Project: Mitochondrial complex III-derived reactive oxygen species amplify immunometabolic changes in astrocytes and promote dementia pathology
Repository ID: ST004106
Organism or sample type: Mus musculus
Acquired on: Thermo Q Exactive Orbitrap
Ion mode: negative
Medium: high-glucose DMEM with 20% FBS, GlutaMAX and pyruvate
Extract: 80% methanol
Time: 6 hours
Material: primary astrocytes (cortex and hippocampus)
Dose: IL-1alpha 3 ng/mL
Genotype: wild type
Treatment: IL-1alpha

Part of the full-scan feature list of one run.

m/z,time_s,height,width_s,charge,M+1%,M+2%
273.058,714,7.5e4,13,-,-,-
125.044,714,6.9e4,79,-,-,-
117.929,714,6.7e4,19,-,-,-
72.009,714,6.1e4,34,-,-,-
199.170,714,5.6e4,79,-,-,-
80.917,714,5.2e4,15,-,-,-
304.005,714,5.1e4,10,-,-,-
239.097,714,4.9e4,11,-,-,-
469.077,714,4.3e4,8,-,-,-
293.010,714,4.3e4,12,-,-,-
224.068,714,4.0e4,15,-,-,-
308.098,715,3.2e5,13,-,-,-
175.061,715,1.6e5,11,-,-,-
258.982,715,1.4e5,18,-,-,-
199.967,715,9.4e4,12,-,-,-
259.970,715,9.2e4,12,-,-,-
203.029,715,7.2e4,77,-,-,-
400.989,715,6.7e4,7,-,-,-
284.030,715,6.5e4,17,-,-,-
323.078,715,5.7e4,10,-,-,-
163.038,715,5.3e4,10,-,-,-
227.015,715,5.2e4,51,-,-,-
200.056,716,3.4e5,12,1,10,-
277.033,716,3.1e5,16,-,-,-
194.046,716,2.6e5,13,-,-,-
303.012,716,2.3e5,10,-,-,-
176.056,716,2.0e5,15,-,-,-
282.024,716,1.5e5,12,-,-,-
475.026,716,1.3e5,7,-,-,-
260.980,716,1.3e5,18,-,-,-
88.988,716,1.2e5,26,-,-,-
321.068,716,1.1e5,16,-,-,-
304.017,716,9.1e4,10,-,-,-
154.014,716,8.4e4,39,-,-,-
282.998,716,6.5e4,12,-,-,-
332.075,716,5.2e4,8,-,-,-
428.067,716,5.0e4,10,-,-,-
141.009,716,3.9e4,7,-,-,-
554.157,716,3.6e4,6,-,-,-
334.007,717,3.9e5,10,1,13,-
